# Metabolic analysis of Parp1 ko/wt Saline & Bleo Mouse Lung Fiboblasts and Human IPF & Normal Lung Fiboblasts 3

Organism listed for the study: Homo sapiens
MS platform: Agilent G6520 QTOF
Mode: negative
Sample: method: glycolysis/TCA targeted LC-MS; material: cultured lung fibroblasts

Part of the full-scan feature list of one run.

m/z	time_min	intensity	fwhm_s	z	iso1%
339.031	32.48	7.1e2	10	-	-
298.998	32.48	7.0e2	9	-	-
316.059	32.48	6.3e2	11	-	-
271.156	32.48	6.0e2	28	-	-
449.096	32.48	5.8e2	45	-	-
435.083	32.50	9.2e2	88	-	-
299.003	32.50	7.8e2	22	-	-
286.100	32.50	6.7e2	44	-	-
249.975	32.50	5.5e2	39	-	-
469.940	32.50	5.4e2	23	-	-
329.093	32.50	5.3e2	13	-	-
130.086	32.52	7.0e2	26	-	-
225.080	32.52	6.4e2	16	-	-
192.956	32.53	5.8e2	12	-	-
138.018	32.53	5.0e2	42	-	-
325.016	32.55	8.0e2	19	-	-
423.093	32.55	6.7e2	9	-	-
608.105	32.55	6.0e2	18	-	-
195.034	32.55	5.5e2	9	-	-
808.129	32.55	5.2e2	11	-	-
985.000	32.55	4.9e2	10	-	-
250.038	32.57	9.6e2	26	-	-
1034.996	32.57	7.2e2	9	-	-
593.979	32.57	5.7e2	18	-	-
121.035	32.58	9.8e2	11	-	-
757.978	32.58	8.0e2	28	-	-
113.020	32.58	6.6e2	17	-	-
305.249	32.60	7.2e2	21	-	-
262.059	32.60	6.1e2	6	-	-
269.246	32.61	7.4e2	12	-	-
276.047	32.63	6.4e2	16	-	-
272.881	32.63	5.6e2	9	-	-
199.168	32.65	6.3e2	10	-	-
481.959	32.66	6.0e2	7	-	-
725.512	32.70	7.3e2	21	-	-
197.806	32.70	5.5e2	33	-	-
603.967	32.70	5.3e2	7	-	-
94.924	32.70	5.1e2	28	-	-
173.957	32.70	5.0e2	11	-	-
174.989	32.71	9.7e2	26	-	-
235.180	32.73	1.1e3	48	-	-
417.069	32.73	7.9e2	29	-	-
151.052	32.73	7.3e2	37	-	-
262.059	32.73	6.8e2	17	-	-
281.248	32.75	1.1e3	35	-	-
225.074	32.75	7.0e2	18	-	-
211.064	32.75	6.8e2	15	-	-
272.883	32.75	5.3e2	8	-	-
984.982	32.75	5.1e2	6	-	-
293.175	32.78	6.8e2	26	-	-
858.976	32.78	5.3e2	24	-	-
187.095	32.78	5.1e2	35	-	-
223.021	32.80	7.8e2	38	-	-
345.012	32.80	5.5e2	18	-	-
305.245	32.81	7.7e2	11	-	-
152.929	32.81	5.8e2	37	-	-
481.966	32.81	5.7e2	10	-	-
388.127	32.81	5.6e2	9	-	-
469.946	32.81	5.0e2	8	-	-
960.970	32.83	5.7e2	7	-	-
325.015	32.85	9.0e2	22	-	-
423.093	32.85	5.4e2	14	-	-
357.928	32.86	9.2e2	40	-	-
181.004	32.86	6.9e2	7	-	-
380.991	32.86	6.5e2	24	-	-
1036.063	32.86	5.8e2	19	-	-
187.099	32.86	5.8e2	21	-	-
1006.984	32.86	5.2e2	30	-	-
271.085	32.88	8.2e2	43	-	-
269.243	32.88	7.4e2	9	-	-
481.960	32.88	7.0e2	15	-	-
115.038	32.88	4.9e2	8	-	-
152.931	32.90	6.9e2	20	-	-
330.917	32.90	6.7e2	38	-	-
339.035	32.90	6.3e2	15	-	-
132.899	32.91	1.1e3	51	-	-
423.090	32.91	8.0e2	60	-	-
171.100	32.91	7.0e2	7	-	-
151.055	32.91	6.6e2	8	-	-
347.086	32.91	5.6e2	18	-	-
209.933	32.91	5.6e2	30	-	-
173.955	32.91	5.3e2	6	-	-
262.063	32.93	7.6e2	16	-	-
347.008	32.93	7.4e2	43	-	-
137.892	32.93	6.8e2	14	-	-
176.986	32.93	6.7e2	14	-	-
305.249	32.93	6.6e2	12	-	-
142.020	32.93	5.9e2	22	-	-
195.035	32.93	5.2e2	7	-	-
387.013	32.93	5.0e2	10	-	-
305.018	32.95	9.7e2	38	-	-
177.040	32.95	9.7e2	11	-	-
593.977	32.96	5.2e2	38	-	-
599.100	32.98	6.1e2	27	-	-
225.079	32.98	6.1e2	11	-	-
388.130	33.00	6.3e2	32	-	-
199.169	33.01	8.3e2	18	-	-
112.984	33.01	7.6e2	38	-	-
249.976	33.01	5.6e2	17	-	-
211.065	33.01	5.3e2	12	-	-
435.081	33.05	9.1e2	18	-	-
271.154	33.05	7.3e2	11	-	-
339.026	33.05	6.7e2	11	-	-
195.031	33.08	8.8e2	10	-	-
316.063	33.08	7.8e2	89	-	-
347.090	33.08	5.6e2	20	-	-
756.980	33.08	4.9e2	5	-	-
969.003	33.08	4.9e2	6	-	-
884.004	33.10	9.0e2	49	-	-
299.000	33.10	8.5e2	40	-	-
269.246	33.10	8.4e2	16	-	-
225.077	33.10	8.1e2	14	-	-
138.019	33.10	5.0e2	13	-	-
709.941	33.11	7.1e2	60	-	-
223.023	33.13	6.7e2	8	-	-
279.230	33.15	7.7e2	13	-	-
199.166	33.15	6.0e2	16	-	-
173.958	33.15	5.3e2	8	-	-
286.100	33.18	5.5e2	9	-	-
345.089	33.21	1.1e3	87	-	-
796.020	33.21	9.0e2	14	-	-
828.992	33.21	5.3e2	8	-	-
258.920	33.23	1.0e3	49	-	-
276.047	33.23	5.5e2	44	-	-
271.158	33.23	5.4e2	11	-	-
1036.065	33.23	4.9e2	21	-	-
347.009	33.24	7.3e2	42	-	-
223.018	33.24	6.8e2	24	-	-
305.014	33.24	6.8e2	11	-	-
286.912	33.24	6.2e2	31	-	-
195.810	33.24	5.7e2	25	-	-
481.966	33.24	5.6e2	6	-	-
176.987	33.26	6.9e2	10	-	-
192.956	33.28	6.2e2	16	-	-
303.231	33.28	6.0e2	89	-	-
1005.017	33.28	5.1e2	6	-	-
272.881	33.28	5.0e2	20	-	-
330.916	33.29	7.3e2	12	-	-
265.148	33.29	5.2e2	25	-	-
1006.973	33.31	6.4e2	33	-	-
417.074	33.33	8.8e2	30	-	-
286.102	33.33	7.7e2	40	-	-
249.973	33.33	6.3e2	8	-	-
225.080	33.33	6.0e2	36	-	-
969.004	33.33	5.4e2	9	-	-
242.175	33.36	7.2e2	13	-	-
173.955	33.36	5.4e2	9	-	-
608.102	33.38	7.0e2	22	-	-
197.808	33.38	5.2e2	36	-	-
305.020	33.39	8.3e2	9	-	-
757.982	33.39	6.2e2	8	-	-
174.955	33.39	5.0e2	15	-	-
249.977	33.41	5.5e2	15	-	-
339.033	33.43	6.0e2	23	-	-
138.019	33.43	5.3e2	18	-	-
183.004	33.44	7.7e2	56	-	-
258.920	33.46	1.1e3	23	-	-
725.518	33.46	4.9e2	12	-	-
121.035	33.48	9.5e2	10	-	-
195.032	33.48	6.6e2	22	-	-
250.037	33.49	7.0e2	16	-	-
209.933	33.49	6.0e2	11	-	-
209.068	33.51	7.0e2	26	-	-
158.080	33.51	6.5e2	36	-	-
242.171	33.51	5.3e2	11	-	-
1080.009	33.51	4.9e2	91	-	-
195.904	33.53	1.0e3	15	-	-
354.855	33.53	5.1e2	9	-	-
329.093	33.54	5.8e2	54	-	-
92.928	33.54	5.4e2	20	-	-
858.976	33.56	5.6e2	22	-	-
116.073	33.56	5.5e2	11	-	-
293.178	33.56	5.4e2	12	-	-
171.101	33.58	1.1e3	55	-	-
435.081	33.58	8.4e2	16	-	-
357.930	33.58	7.3e2	32	-	-
158.125	33.58	5.0e2	11	-	-
305.019	33.59	1.0e3	25	-	-
173.960	33.59	5.9e2	9	-	-
417.077	33.61	7.5e2	6	-	-
269.246	33.61	7.4e2	14	-	-
152.931	33.61	7.0e2	19	-	-
211.067	33.61	7.0e2	9	-	-
187.096	33.61	6.6e2	52	-	-
935.964	33.61	5.3e2	26	-	-
347.084	33.63	6.6e2	25	-	-
883.002	33.64	5.1e2	9	-	-
199.170	33.66	7.3e2	12	-	-
250.040	33.66	6.0e2	10	-	-
994.028	33.68	9.0e2	91	-	-
883.997	33.68	8.0e2	8	-	-
265.144	33.68	7.8e2	17	-	-
181.004	33.68	6.9e2	15	-	-
481.961	33.68	6.4e2	44	-	-
340.994	33.68	5.9e2	14	-	-
725.529	33.68	5.4e2	13	-	-
262.062	33.69	7.2e2	14	-	-
1036.058	33.71	5.4e2	14	-	-
345.088	33.73	9.6e2	27	-	-
608.103	33.73	7.4e2	11	-	-
